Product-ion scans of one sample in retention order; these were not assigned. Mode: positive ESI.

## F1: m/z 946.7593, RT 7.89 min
{"moz": [95.0855, 173.1555, 177.1160, 205.0036, 338.1030, 339.3235, 402.3319, 418.2788, 458.3393, 485.2544, 486.2524, 844.5952, 930.6750, 943.6348], "RelativeIntensity": [26, 29, 17, 17, 17, 17, 20, 18, 20, 100, 41, 21, 19, 21]}

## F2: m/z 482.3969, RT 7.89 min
{"moz": [133.0869, 141.1134, 351.2034, 383.3128, 384.3192, 399.2803, 432.2840, 463.2690, 463.4026, 473.8548, 474.3532, 476.3357, 476.8314, 480.3914], "RelativeIntensity": [36, 24, 21, 92, 54, 21, 19, 42, 21, 88, 100, 50, 20, 43]}

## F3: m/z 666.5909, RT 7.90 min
{"moz": [145.1232, 146.1247, 184.8931, 217.1810, 281.0470, 289.2397, 290.2366, 361.2896, 433.3511, 434.3467, 436.7682, 505.4154, 649.5216, 663.5013], "RelativeIntensity": [100, 20, 7, 12, 7, 27, 12, 7, 9, 15, 7, 10, 12, 8]}

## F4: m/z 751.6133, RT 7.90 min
{"moz": [101.0993, 115.1102, 117.0909, 118.0944, 173.1533, 175.1390, 209.0858, 233.1740, 347.2834, 463.2874, 487.2611, 743.0699, 743.5638, 749.5381], "RelativeIntensity": [11, 39, 41, 12, 44, 17, 11, 14, 13, 13, 18, 35, 20, 100]}

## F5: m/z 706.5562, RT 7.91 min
{"moz": [123.1159, 310.1931, 325.1923, 365.1351, 368.8511, 377.2800, 400.2529, 429.2511, 479.2331, 485.2454, 585.2846, 585.4385, 702.5745, 703.5762], "RelativeIntensity": [24, 20, 21, 100, 21, 23, 21, 22, 22, 36, 24, 24, 40, 59]}

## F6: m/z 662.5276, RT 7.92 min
{"moz": [145.1216, 217.1774, 289.2388, 331.2000, 463.2704, 613.4551, 642.5013, 643.5160, 649.5268, 658.5291, 659.4321, 659.5408, 660.4237, 660.5390], "RelativeIntensity": [100, 27, 43, 20, 16, 16, 25, 18, 18, 39, 20, 24, 17, 16]}

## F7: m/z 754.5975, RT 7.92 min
{"moz": [115.1112, 117.0895, 173.1542, 231.1962, 233.1714, 269.7165, 365.1384, 429.2950, 743.5560, 751.5727, 752.0745, 752.5774, 752.7440, 753.0768], "RelativeIntensity": [13, 7, 18, 5, 6, 6, 4, 5, 8, 100, 93, 52, 6, 17]}

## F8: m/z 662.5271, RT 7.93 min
{"moz": [117.0919, 145.1219, 161.0829, 228.1386, 317.2890, 337.1861, 351.2278, 361.2935, 641.5164, 642.5170, 649.5263, 658.5350, 659.5372, 660.5410], "RelativeIntensity": [24, 100, 25, 26, 25, 29, 23, 25, 26, 45, 34, 88, 90, 38]}

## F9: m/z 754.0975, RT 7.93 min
{"moz": [115.1112, 117.0908, 157.1191, 173.1537, 231.1949, 233.1730, 289.2359, 365.1354, 371.2469, 744.0649, 751.4703, 751.5727, 752.0764, 752.5748], "RelativeIntensity": [8, 13, 3, 9, 4, 4, 3, 5, 3, 5, 3, 100, 83, 43]}

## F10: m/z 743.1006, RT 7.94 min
{"moz": [115.1113, 117.0918, 173.1546, 174.1554, 231.1952, 232.1945, 233.1784, 269.7214, 272.1948, 298.7401, 330.7463, 356.7831, 385.8051, 388.7817], "RelativeIntensity": [49, 70, 100, 29, 75, 50, 47, 29, 37, 50, 31, 43, 33, 31]}

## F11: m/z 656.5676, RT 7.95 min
{"moz": [117.0901, 133.0839, 177.1139, 221.1340, 265.1623, 309.1922, 313.3076, 314.3091, 357.3368, 358.3525, 415.2520, 639.5051, 640.5063, 641.5057], "RelativeIntensity": [9, 14, 19, 7, 8, 8, 10, 6, 11, 11, 15, 100, 49, 8]}

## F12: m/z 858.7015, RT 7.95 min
{"moz": [105.0687, 131.0672, 173.1530, 177.1114, 181.1492, 219.1658, 337.8400, 353.2184, 354.8176, 365.1493, 573.3935, 581.1606, 841.6245, 842.6346], "RelativeIntensity": [54, 54, 46, 46, 56, 54, 49, 68, 51, 54, 51, 59, 100, 98]}

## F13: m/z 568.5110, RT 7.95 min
{"moz": [133.0865, 177.1105, 221.1373, 265.1618, 313.3083, 327.2052, 328.2123, 357.3314, 358.3298, 463.4008, 485.2507, 551.4515, 552.4554, 553.4553], "RelativeIntensity": [9, 9, 7, 5, 12, 14, 5, 11, 4, 5, 5, 100, 44, 8]}

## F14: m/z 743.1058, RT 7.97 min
{"moz": [115.1122, 117.0901, 173.1525, 175.1336, 231.1930, 233.1723, 249.2089, 269.7177, 291.2177, 298.7351, 330.2333, 357.2865, 414.8199, 443.8563], "RelativeIntensity": [94, 49, 100, 59, 93, 71, 40, 41, 35, 47, 46, 37, 41, 46]}

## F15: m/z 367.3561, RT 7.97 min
{"moz": [95.0816, 109.0969, 117.0661, 129.0696, 132.0912, 141.1152, 159.1182, 177.1682, 179.1905, 185.1258, 199.0974, 243.1104, 348.2644, 365.1360], "RelativeIntensity": [5, 5, 7, 5, 6, 6, 5, 5, 6, 7, 7, 6, 5, 100]}

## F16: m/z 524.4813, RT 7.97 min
{"moz": [133.0844, 134.0912, 139.0797, 177.1136, 206.9668, 283.1775, 284.1686, 313.3078, 314.3181, 419.3736, 463.3983, 507.4243, 508.4294, 509.4309], "RelativeIntensity": [11, 8, 6, 13, 5, 51, 11, 20, 7, 7, 7, 100, 47, 12]}

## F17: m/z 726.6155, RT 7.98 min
{"moz": [95.0836, 133.0882, 139.0773, 161.1132, 173.1478, 198.0552, 265.1695, 302.2265, 337.1043, 384.3647, 609.9446, 709.5458, 710.5362, 724.5331], "RelativeIntensity": [21, 21, 25, 24, 20, 20, 28, 21, 21, 22, 23, 100, 37, 23]}

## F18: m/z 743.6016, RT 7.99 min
{"moz": [115.1112, 117.0913, 173.1532, 175.1297, 231.1952, 233.1714, 269.7216, 270.2179, 291.2081, 298.7469, 301.2131, 327.7628, 336.7730, 487.3799], "RelativeIntensity": [31, 35, 100, 19, 41, 37, 36, 23, 18, 19, 19, 43, 23, 20]}

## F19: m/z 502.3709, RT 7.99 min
{"moz": [133.0894, 134.0889, 135.0738, 175.1312, 177.1048, 195.1222, 215.1324, 299.3103, 399.8396, 405.3574, 406.3603, 407.3625, 422.3848, 465.3723], "RelativeIntensity": [6, 6, 9, 7, 6, 20, 6, 6, 6, 100, 32, 9, 8, 7]}

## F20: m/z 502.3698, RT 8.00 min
{"moz": [133.0871, 151.0972, 177.1128, 183.1026, 195.1223, 299.2968, 365.1456, 369.7379, 405.3567, 406.3620, 407.3656, 413.3373, 422.3839, 423.3831], "RelativeIntensity": [4, 4, 4, 2, 16, 2, 3, 2, 100, 25, 4, 2, 4, 3]}

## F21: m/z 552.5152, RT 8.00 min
{"moz": [127.1502, 133.0825, 174.1486, 179.1214, 193.0454, 261.0321, 271.9201, 313.3061, 327.2026, 427.3401, 471.3656, 507.2982, 507.4243, 508.2978], "RelativeIntensity": [21, 21, 23, 21, 19, 19, 22, 35, 23, 100, 29, 31, 46, 20]}

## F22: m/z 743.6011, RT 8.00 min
{"moz": [115.1107, 117.0922, 173.1532, 231.1949, 233.1716, 251.1899, 269.7202, 289.2415, 298.7419, 299.2422, 299.7466, 301.2147, 327.7664, 330.2474], "RelativeIntensity": [66, 45, 100, 92, 39, 28, 42, 42, 62, 31, 29, 53, 31, 33]}

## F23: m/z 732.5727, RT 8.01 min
{"moz": [117.0929, 141.1082, 159.1384, 173.1518, 175.1332, 233.1734, 291.2151, 320.7301, 347.2969, 476.3257, 712.5480, 728.5699, 729.5950, 730.0594], "RelativeIntensity": [44, 26, 31, 100, 47, 48, 39, 26, 26, 26, 31, 39, 33, 27]}

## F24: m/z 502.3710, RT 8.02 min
{"moz": [141.1601, 173.1505, 177.1117, 195.1232, 275.2084, 299.2934, 354.8777, 361.3331, 384.2426, 405.3573, 406.3615, 407.3591, 422.3791, 423.3885], "RelativeIntensity": [2, 3, 3, 11, 2, 3, 2, 2, 2, 100, 25, 3, 6, 2]}

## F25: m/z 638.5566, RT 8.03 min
{"moz": [133.0847, 143.0703, 177.1128, 219.1226, 309.1925, 353.2239, 371.2257, 372.2360, 383.3562, 384.3506, 471.4046, 621.4938, 622.4938, 623.4946], "RelativeIntensity": [11, 8, 11, 7, 10, 7, 18, 8, 8, 8, 8, 100, 36, 8]}

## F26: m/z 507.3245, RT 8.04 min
{"moz": [193.0066, 214.1645, 223.0829, 250.9141, 295.2337, 406.3538, 427.3397, 428.3402, 429.3437, 463.3950, 467.8017, 483.3632, 486.7995, 505.3358], "RelativeIntensity": [4, 4, 4, 3, 4, 5, 100, 30, 12, 5, 5, 4, 4, 5]}

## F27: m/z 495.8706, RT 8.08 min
{"moz": [115.1104, 173.1530, 214.1537, 231.1963, 243.1775, 272.1971, 272.6989, 484.3482, 484.8508, 485.3505, 485.8584, 492.8625, 493.3654, 493.8691], "RelativeIntensity": [16, 32, 16, 19, 33, 14, 15, 74, 68, 24, 13, 95, 100, 32]}

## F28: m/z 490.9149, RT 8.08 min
{"moz": [115.1119, 173.1537, 214.1561, 231.1959, 233.1762, 243.1734, 272.1952, 289.2356, 481.8723, 482.3737, 482.8761, 484.3497, 484.8503, 485.3487], "RelativeIntensity": [33, 59, 24, 17, 14, 20, 19, 19, 100, 77, 18, 75, 31, 19]}

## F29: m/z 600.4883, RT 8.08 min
{"moz": [141.1647, 161.1005, 175.1336, 233.1719, 255.2281, 275.2049, 365.1301, 377.2182, 550.9094, 598.4518, 598.8346], "RelativeIntensity": [64, 70, 48, 61, 58, 61, 91, 79, 64, 100, 76]}

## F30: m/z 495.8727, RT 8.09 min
{"moz": [115.1101, 173.1537, 214.1546, 231.1955, 243.1763, 272.6968, 289.2362, 301.2175, 484.3503, 484.8509, 485.3516, 492.8617, 493.3654, 493.8663], "RelativeIntensity": [23, 42, 55, 15, 34, 17, 15, 30, 80, 79, 18, 83, 100, 39]}

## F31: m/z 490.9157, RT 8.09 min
{"moz": [115.1111, 173.1533, 175.1322, 214.1535, 231.1945, 243.1768, 269.7206, 272.1964, 481.8719, 482.3726, 482.8754, 484.3487, 484.8518, 485.3509], "RelativeIntensity": [34, 54, 14, 28, 25, 16, 14, 13, 100, 73, 25, 63, 30, 11]}

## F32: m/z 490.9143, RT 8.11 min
{"moz": [115.1112, 173.1534, 214.1544, 231.1956, 233.1754, 243.1741, 269.7194, 272.1970, 481.8716, 482.3738, 482.8738, 484.3495, 484.8517, 485.3506], "RelativeIntensity": [33, 100, 23, 24, 14, 15, 17, 15, 96, 70, 19, 89, 38, 15]}

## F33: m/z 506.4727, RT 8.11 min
{"moz": [133.0862, 134.0958, 173.1530, 177.1139, 186.1172, 231.1953, 239.1491, 243.1834, 255.1710, 441.3091, 485.8160, 489.4137, 490.4182, 503.3316], "RelativeIntensity": [10, 9, 8, 12, 9, 12, 21, 10, 9, 8, 12, 100, 19, 17]}

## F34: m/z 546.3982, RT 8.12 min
{"moz": [97.1007, 133.0838, 239.1485, 449.3841, 450.3871, 451.3884, 466.4091, 467.4132, 468.4193, 471.3638, 533.4420, 543.3799, 543.4238, 544.8876], "RelativeIntensity": [3, 7, 12, 100, 27, 10, 35, 13, 6, 4, 5, 5, 5, 4]}

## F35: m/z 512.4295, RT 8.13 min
{"moz": [98.0276, 126.0942, 161.0097, 173.1529, 227.0468, 232.1985, 272.1921, 301.2145, 493.4219, 510.0260, 510.4090], "RelativeIntensity": [88, 80, 80, 76, 84, 100, 84, 80, 52, 96, 56]}

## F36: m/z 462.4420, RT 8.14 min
{"moz": [95.0836, 111.1142, 125.1326, 133.0868, 164.9182, 177.1135, 195.1222, 205.0976, 207.1327, 339.3252, 445.3878, 446.3898, 447.3912, 449.3849], "RelativeIntensity": [7, 7, 12, 14, 9, 16, 53, 8, 7, 12, 100, 42, 11, 9]}

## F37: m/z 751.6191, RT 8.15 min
{"moz": [115.1119, 173.1546, 174.1572, 175.1317, 214.1558, 231.1950, 243.1772, 269.7213, 289.2372, 298.7396, 301.2191, 347.2778, 743.0580, 743.5570], "RelativeIntensity": [35, 100, 26, 24, 33, 77, 54, 52, 22, 20, 34, 23, 23, 32]}

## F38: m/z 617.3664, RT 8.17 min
{"moz": [142.9403, 151.0305, 208.0523, 234.1720, 298.8900, 317.2395, 365.1455, 377.1837, 425.3260, 436.2991, 449.3182, 497.3768, 513.3722, 538.4698], "RelativeIntensity": [53, 38, 36, 36, 36, 44, 38, 42, 38, 45, 58, 89, 49, 100]}

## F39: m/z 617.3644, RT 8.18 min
{"moz": [151.0304, 193.1246, 239.0896, 265.1044, 403.9488, 493.4055, 497.3810, 537.3677, 537.4255, 538.4679, 539.4714, 540.4709, 615.4753, 615.5784], "RelativeIntensity": [51, 54, 100, 56, 56, 58, 74, 63, 77, 95, 93, 77, 54, 56]}

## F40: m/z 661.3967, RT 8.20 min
{"moz": [117.0920, 142.9366, 215.0238, 239.0898, 265.1032, 372.1618, 380.2986, 538.4840, 541.4054, 542.4080, 579.9298, 582.4903, 653.4669, 659.4915], "RelativeIntensity": [38, 78, 35, 36, 52, 36, 35, 48, 100, 44, 41, 48, 38, 51]}

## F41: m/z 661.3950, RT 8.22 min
{"moz": [142.9370, 151.0313, 195.0629, 199.1284, 239.0853, 272.1890, 327.1342, 497.4077, 541.4066, 542.4114, 557.4023, 581.4636, 582.5005, 583.4958], "RelativeIntensity": [30, 38, 29, 21, 26, 21, 22, 23, 100, 36, 37, 32, 81, 45]}

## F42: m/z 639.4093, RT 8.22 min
{"moz": [148.0789, 233.1843, 265.1696, 329.2710, 341.3610, 437.8121, 516.3962, 559.4186, 560.4229, 561.4244, 609.4000, 623.5072, 629.4791, 637.4653], "RelativeIntensity": [5, 6, 6, 5, 5, 6, 7, 100, 35, 9, 7, 8, 6, 9]}

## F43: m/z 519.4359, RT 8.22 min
{"moz": [173.1529, 177.0903, 180.1152, 214.1557, 239.1389, 243.1787, 244.1766, 251.1808, 269.7200, 298.7393, 510.8924, 511.3914, 513.8699, 516.3922], "RelativeIntensity": [23, 24, 17, 15, 16, 24, 20, 18, 17, 26, 100, 32, 45, 16]}

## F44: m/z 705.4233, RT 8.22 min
{"moz": [142.9363, 175.1313, 239.0865, 249.2134, 283.1152, 287.1461, 309.1238, 365.1381, 366.1397, 582.4919, 585.4318, 586.4410, 587.4312, 605.4477], "RelativeIntensity": [23, 26, 22, 16, 22, 20, 22, 54, 22, 26, 100, 43, 23, 20]}

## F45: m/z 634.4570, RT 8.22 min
{"moz": [133.0825, 177.1152, 199.1383, 265.1646, 273.1575, 537.4393, 538.4312, 554.4620, 555.4678, 556.4650, 557.4999, 559.4209, 588.4014, 588.7197], "RelativeIntensity": [7, 7, 7, 7, 7, 26, 9, 100, 37, 18, 7, 20, 7, 7]}

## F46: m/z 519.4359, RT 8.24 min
{"moz": [115.1096, 117.0936, 173.1542, 231.1940, 233.1714, 269.7191, 272.1958, 289.2372, 298.7433, 510.8893, 511.3948, 511.8935, 513.3677, 513.8737], "RelativeIntensity": [23, 18, 41, 13, 17, 33, 22, 10, 12, 100, 68, 16, 32, 26]}

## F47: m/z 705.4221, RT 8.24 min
{"moz": [142.9348, 195.0615, 239.0832, 241.0919, 309.1243, 337.1012, 365.1346, 366.1391, 410.3336, 564.4828, 571.9232, 585.4313, 586.4312, 604.4355], "RelativeIntensity": [11, 15, 18, 11, 17, 20, 42, 33, 12, 11, 13, 100, 39, 18]}

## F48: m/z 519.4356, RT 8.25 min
{"moz": [115.1112, 117.0902, 173.1530, 214.1539, 231.1946, 269.7181, 298.7392, 301.2137, 510.8918, 511.3941, 511.8948, 513.3701, 513.8718, 514.3699], "RelativeIntensity": [16, 12, 31, 11, 19, 24, 11, 12, 100, 78, 17, 29, 22, 12]}

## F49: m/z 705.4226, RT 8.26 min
{"moz": [121.1035, 155.1086, 193.0508, 203.1716, 232.1833, 239.0898, 313.1977, 332.7142, 365.1371, 416.2686, 585.4318, 586.4332, 605.4468, 703.5045], "RelativeIntensity": [9, 10, 11, 10, 9, 14, 9, 10, 32, 10, 100, 35, 14, 14]}

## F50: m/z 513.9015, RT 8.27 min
{"moz": [115.1119, 117.0904, 173.1536, 185.1356, 214.1552, 231.1949, 233.1762, 243.1748, 269.7197, 301.2182, 405.3222, 510.8918, 511.3941, 511.8943], "RelativeIntensity": [40, 37, 100, 20, 66, 38, 29, 34, 34, 20, 23, 57, 44, 31]}

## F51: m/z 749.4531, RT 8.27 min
{"moz": [115.1100, 117.0921, 173.1526, 174.1560, 175.1329, 231.1958, 269.7191, 289.2348, 298.7438, 301.2167, 405.3271, 629.4618, 630.4585, 744.0793], "RelativeIntensity": [31, 25, 100, 23, 24, 41, 47, 39, 28, 26, 27, 66, 44, 24]}

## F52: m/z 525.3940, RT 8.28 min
{"moz": [115.1123, 173.1531, 214.1558, 231.1948, 272.1975, 272.6981, 301.7235, 513.3686, 513.8715, 514.3756, 521.8849, 522.3842, 522.8862, 523.3869], "RelativeIntensity": [14, 18, 8, 12, 23, 9, 13, 23, 50, 33, 47, 100, 68, 20]}

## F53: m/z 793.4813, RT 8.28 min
{"moz": [115.1104, 142.9406, 265.1630, 273.2659, 337.1059, 365.1353, 673.4856, 674.4919, 675.4988, 692.4928, 693.4958, 705.4045, 713.5636, 791.5913], "RelativeIntensity": [18, 20, 20, 18, 19, 26, 100, 26, 25, 21, 31, 23, 53, 36]}

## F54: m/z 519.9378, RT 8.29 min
{"moz": [115.1116, 117.0901, 173.1542, 214.1555, 231.1942, 233.1753, 269.7177, 272.1972, 298.7399, 510.8932, 511.3940, 511.8955, 513.3711, 513.8719], "RelativeIntensity": [16, 8, 40, 7, 12, 8, 15, 7, 10, 100, 56, 21, 39, 18]}

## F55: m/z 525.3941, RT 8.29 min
{"moz": [115.1119, 173.1537, 185.1345, 214.1548, 231.1925, 243.1771, 311.2239, 513.3698, 513.8709, 514.3757, 521.8831, 522.3857, 522.8858, 523.3889], "RelativeIntensity": [9, 19, 7, 10, 11, 12, 8, 20, 44, 13, 35, 100, 63, 20]}

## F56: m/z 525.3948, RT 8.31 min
{"moz": [115.1113, 173.1536, 214.1552, 231.1932, 243.1763, 272.1995, 513.3718, 513.8713, 514.3735, 514.8746, 521.8815, 522.3853, 522.8871, 523.3908], "RelativeIntensity": [8, 15, 13, 9, 16, 7, 15, 34, 15, 7, 32, 100, 61, 10]}

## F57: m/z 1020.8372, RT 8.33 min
{"moz": [115.1122, 173.1537, 175.1341, 231.1956, 232.1978, 233.1730, 249.2059, 289.2375, 347.2787, 405.3202, 425.3171, 1003.7454, 1004.7584, 1005.7660], "RelativeIntensity": [16, 100, 6, 54, 8, 10, 6, 29, 22, 8, 8, 23, 9, 7]}

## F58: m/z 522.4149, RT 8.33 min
{"moz": [115.1114, 117.0910, 173.1528, 214.1551, 231.1952, 243.1753, 510.8914, 511.3941, 511.8940, 513.3700, 513.8735, 514.3699, 519.4060, 519.9058], "RelativeIntensity": [46, 27, 88, 36, 33, 29, 91, 97, 36, 100, 66, 25, 63, 62]}

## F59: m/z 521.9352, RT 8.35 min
{"moz": [115.1119, 173.1532, 174.1575, 175.1323, 289.2370, 510.8923, 511.3952, 511.8908, 513.3706, 513.8719, 514.3726, 519.4032, 519.9047, 520.4083], "RelativeIntensity": [24, 59, 28, 18, 20, 100, 81, 31, 52, 51, 18, 67, 57, 26]}

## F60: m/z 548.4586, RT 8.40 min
{"moz": [117.0890, 173.1545, 175.1358, 233.1733, 244.1808, 269.7196, 301.2157, 347.2709, 539.9155, 540.4136, 540.9160, 542.3945, 542.8962, 543.4038], "RelativeIntensity": [30, 96, 59, 25, 26, 25, 26, 40, 100, 83, 65, 35, 38, 48]}

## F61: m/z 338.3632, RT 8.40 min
{"moz": [109.1010, 128.1093, 142.1136, 184.1721, 222.8960, 247.1274, 303.3042], "RelativeIntensity": [80, 96, 80, 96, 76, 100, 56]}

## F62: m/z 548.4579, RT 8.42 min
{"moz": [115.1114, 117.0907, 173.1534, 214.1529, 231.1933, 233.1762, 298.7413, 347.2784, 539.9146, 540.4178, 540.9161, 542.3904, 542.8931, 543.3972], "RelativeIntensity": [25, 18, 40, 18, 14, 22, 20, 14, 95, 100, 47, 43, 23, 17]}

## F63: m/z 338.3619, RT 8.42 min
{"moz": [136.1225, 139.1500, 171.0092, 177.1656, 217.0400, 303.3040, 321.3166], "RelativeIntensity": [88, 100, 88, 73, 73, 69, 81]}

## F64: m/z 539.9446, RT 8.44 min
{"moz": [115.1115, 117.0925, 173.1549, 174.1552, 214.1525, 231.1938, 233.1713, 243.1772, 269.7203, 270.2213, 298.7427, 299.2402, 356.7786, 538.4321], "RelativeIntensity": [26, 30, 100, 24, 22, 17, 20, 45, 28, 19, 28, 16, 19, 18]}

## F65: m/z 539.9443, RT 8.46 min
{"moz": [115.1108, 117.0907, 173.1533, 175.1324, 214.1555, 231.1960, 233.1733, 241.2021, 243.1760, 269.7190, 270.2216, 298.7397, 327.7597, 405.3204], "RelativeIntensity": [65, 45, 100, 27, 45, 44, 30, 19, 34, 66, 25, 30, 33, 22]}

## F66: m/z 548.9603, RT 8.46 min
{"moz": [115.1123, 117.0903, 173.1540, 175.1318, 231.1949, 233.1741, 269.7187, 298.7386, 539.9146, 540.4155, 540.9175, 541.4184, 542.3911, 542.8943], "RelativeIntensity": [12, 11, 33, 9, 14, 9, 11, 10, 100, 67, 26, 7, 25, 19]}

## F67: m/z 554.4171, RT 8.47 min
{"moz": [173.1541, 185.1318, 214.1541, 243.1774, 272.1986, 301.2159, 542.3897, 542.8925, 543.3918, 550.9021, 551.4041, 551.9077, 552.4102, 552.9073], "RelativeIntensity": [11, 11, 15, 8, 8, 9, 25, 28, 14, 67, 100, 71, 17, 11]}

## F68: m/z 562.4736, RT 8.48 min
{"moz": [115.0762, 115.1103, 173.1537, 231.2027, 242.8546, 280.1909, 347.2668, 550.3867, 551.3707, 553.9313, 558.8911, 559.3900, 559.8821, 560.3535], "RelativeIntensity": [26, 34, 37, 42, 25, 23, 24, 35, 32, 100, 33, 74, 50, 30]}

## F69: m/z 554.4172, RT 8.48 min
{"moz": [173.1529, 214.1548, 231.1953, 243.1758, 272.1956, 272.6968, 301.2152, 542.3907, 542.8932, 543.3937, 550.9039, 551.4047, 551.9064, 552.4078], "RelativeIntensity": [12, 13, 7, 7, 7, 6, 9, 18, 22, 15, 59, 100, 70, 18]}

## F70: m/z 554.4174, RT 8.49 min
{"moz": [115.1118, 173.1529, 214.1545, 243.1757, 272.1960, 301.2151, 542.3923, 542.8915, 543.3943, 550.9052, 551.4062, 551.9085, 552.4066, 552.9062], "RelativeIntensity": [6, 17, 9, 9, 7, 6, 19, 16, 17, 59, 100, 60, 20, 9]}

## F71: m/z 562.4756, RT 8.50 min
{"moz": [115.1122, 173.1514, 231.1936, 337.1090, 351.2833, 542.3793, 550.3643, 553.9301, 554.0092, 554.4306, 558.8847, 559.3974, 559.8931, 560.3824], "RelativeIntensity": [28, 49, 37, 24, 23, 29, 47, 100, 24, 31, 33, 71, 63, 60]}

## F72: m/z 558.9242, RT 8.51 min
{"moz": [105.0158, 173.1538, 233.9103, 280.6949, 282.2750, 512.3365, 539.9108, 550.3795, 550.8788, 551.3800, 553.9324, 554.4232, 555.3853, 555.9281], "RelativeIntensity": [17, 18, 16, 16, 18, 16, 32, 100, 47, 47, 39, 17, 43, 18]}

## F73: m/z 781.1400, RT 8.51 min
{"moz": [115.1125, 117.0877, 157.1231, 173.1533, 175.1285, 231.1978, 233.1711, 243.1709, 415.1377, 440.2488, 484.3473, 553.3843, 697.9628, 778.0858], "RelativeIntensity": [100, 79, 50, 50, 50, 74, 86, 50, 48, 62, 52, 55, 52, 52]}

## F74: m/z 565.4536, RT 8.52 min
{"moz": [107.9703, 173.1550, 174.1380, 240.1668, 289.2333, 329.2492, 519.1316, 539.9213, 553.9142, 561.8718, 562.4446, 562.8646, 562.9448, 563.4443], "RelativeIntensity": [13, 15, 14, 14, 16, 13, 14, 14, 22, 18, 80, 21, 100, 24]}

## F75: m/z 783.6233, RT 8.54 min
{"moz": [115.0720, 115.1126, 117.0911, 173.1563, 175.1496, 231.1946, 289.2375, 366.1324, 546.3785, 780.5914, 781.0942, 781.6011, 781.8871, 782.0954], "RelativeIntensity": [6, 11, 15, 10, 7, 13, 10, 9, 9, 92, 100, 30, 7, 23]}

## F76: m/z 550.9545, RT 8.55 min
{"moz": [115.1111, 173.1535, 231.1954, 233.1741, 269.7187, 289.2348, 539.9136, 540.4152, 540.9180, 542.3904, 542.8918, 548.4267, 548.9272, 549.4302], "RelativeIntensity": [22, 34, 25, 22, 15, 14, 78, 56, 28, 41, 24, 100, 76, 28]}

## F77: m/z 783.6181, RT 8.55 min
{"moz": [117.0893, 173.1535, 174.1557, 231.1963, 232.2014, 233.1750, 289.2350, 365.1317, 773.0882, 775.0604, 780.5927, 781.0955, 781.5991, 782.0970], "RelativeIntensity": [12, 16, 7, 9, 8, 12, 6, 8, 7, 9, 66, 100, 32, 29]}

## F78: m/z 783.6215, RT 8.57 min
{"moz": [115.1127, 117.0919, 173.1530, 175.1344, 233.1748, 289.2350, 485.3802, 772.0840, 773.0930, 780.5969, 781.0936, 781.5975, 781.7278, 782.0944], "RelativeIntensity": [15, 8, 10, 8, 8, 6, 6, 8, 6, 54, 100, 46, 6, 20]}

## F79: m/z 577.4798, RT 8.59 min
{"moz": [111.0409, 116.1131, 117.0877, 173.1576, 231.1971, 270.2279, 298.7424, 502.3686, 568.9335, 569.4340, 569.9335, 570.4556, 571.4120, 572.4232], "RelativeIntensity": [18, 19, 29, 29, 27, 22, 19, 19, 100, 81, 30, 19, 45, 19]}

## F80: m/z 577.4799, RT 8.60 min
{"moz": [115.1097, 117.0908, 173.1529, 175.1347, 231.1940, 298.7388, 328.2652, 337.1071, 568.9337, 569.4403, 569.9383, 571.4081, 571.9098, 575.4122], "RelativeIntensity": [23, 13, 23, 11, 21, 14, 14, 11, 100, 43, 21, 24, 17, 10]}

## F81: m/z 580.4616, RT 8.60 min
{"moz": [115.1133, 173.1546, 269.7191, 298.7347, 385.8063, 568.9351, 569.4357, 569.9395, 571.4119, 571.9088, 577.4476, 577.9510, 578.4487, 578.9576], "RelativeIntensity": [24, 39, 24, 28, 27, 38, 70, 35, 26, 28, 88, 100, 85, 27]}

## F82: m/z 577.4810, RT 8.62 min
{"moz": [115.1126, 117.0924, 173.1539, 175.1346, 231.1930, 233.1756, 269.7183, 298.7412, 330.2433, 568.9349, 569.4361, 569.9395, 571.4084, 571.9164], "RelativeIntensity": [15, 13, 29, 14, 12, 14, 17, 19, 7, 100, 64, 21, 29, 14]}

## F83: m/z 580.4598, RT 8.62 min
{"moz": [115.1123, 117.0902, 173.1530, 231.1945, 568.9355, 569.4365, 569.9354, 571.4119, 571.9134, 572.4139, 577.4497, 577.9502, 578.4501, 578.9533], "RelativeIntensity": [18, 11, 15, 12, 37, 43, 14, 22, 13, 10, 72, 100, 60, 14]}

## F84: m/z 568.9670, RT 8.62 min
{"moz": [115.1107, 117.0902, 173.1538, 175.1336, 231.1962, 232.1920, 233.1734, 269.7198, 270.2962, 298.7430, 299.2404, 319.2519, 347.2741, 406.3137], "RelativeIntensity": [84, 31, 100, 43, 56, 35, 53, 75, 28, 46, 33, 36, 36, 30]}

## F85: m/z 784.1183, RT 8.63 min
{"moz": [115.1108, 117.0904, 173.1531, 175.1357, 231.1950, 233.1798, 298.7365, 772.0931, 772.5854, 780.5954, 781.0950, 781.5989, 782.0970, 782.5987], "RelativeIntensity": [9, 7, 14, 4, 8, 4, 4, 3, 5, 53, 100, 66, 23, 9]}

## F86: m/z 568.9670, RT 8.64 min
{"moz": [115.1122, 117.0904, 173.1537, 175.1317, 185.1360, 214.1551, 231.1957, 233.1746, 243.1759, 269.7190, 272.1946, 298.7393, 356.7806, 463.3625], "RelativeIntensity": [40, 39, 100, 16, 13, 20, 30, 29, 16, 57, 16, 16, 16, 14]}

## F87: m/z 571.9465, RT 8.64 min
{"moz": [115.1119, 117.0912, 173.1535, 231.1950, 233.1757, 241.1995, 269.7199, 270.2211, 272.1964, 289.2337, 568.9346, 569.4359, 569.9384, 570.4376], "RelativeIntensity": [56, 44, 100, 62, 42, 25, 52, 25, 37, 24, 72, 83, 50, 24]}

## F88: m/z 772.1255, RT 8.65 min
{"moz": [115.1112, 117.0902, 173.1531, 175.1322, 231.1933, 232.1967, 233.1720, 270.7215, 272.1956, 289.2406, 327.7619, 330.2388, 366.2906, 385.8005], "RelativeIntensity": [54, 100, 90, 56, 50, 51, 79, 37, 68, 76, 49, 43, 42, 56]}

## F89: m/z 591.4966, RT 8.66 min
{"moz": [173.1539, 220.1854, 366.1302, 425.1873, 579.3943, 579.9059, 582.9585, 583.4531, 587.9125, 588.1013, 588.4250, 588.9048, 589.3914, 589.9124], "RelativeIntensity": [46, 36, 49, 39, 59, 46, 96, 74, 100, 34, 93, 55, 39, 46]}

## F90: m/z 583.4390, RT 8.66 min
{"moz": [115.1114, 173.1534, 214.1556, 243.1763, 272.1947, 301.2189, 571.4114, 571.9123, 572.4189, 579.9264, 580.4280, 580.9286, 581.4301, 581.9290], "RelativeIntensity": [7, 9, 9, 6, 7, 6, 15, 17, 11, 68, 100, 55, 24, 8]}

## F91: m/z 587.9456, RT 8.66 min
{"moz": [173.1562, 231.1956, 299.2545, 309.2032, 395.1347, 453.9194, 579.3992, 579.9027, 580.4055, 582.9542, 583.4454, 585.4402, 586.0965, 586.4401], "RelativeIntensity": [55, 45, 41, 55, 40, 40, 100, 79, 71, 47, 61, 41, 52, 99]}

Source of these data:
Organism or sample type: Homo sapiens
Instrument: maXis
Material: skin swab
Data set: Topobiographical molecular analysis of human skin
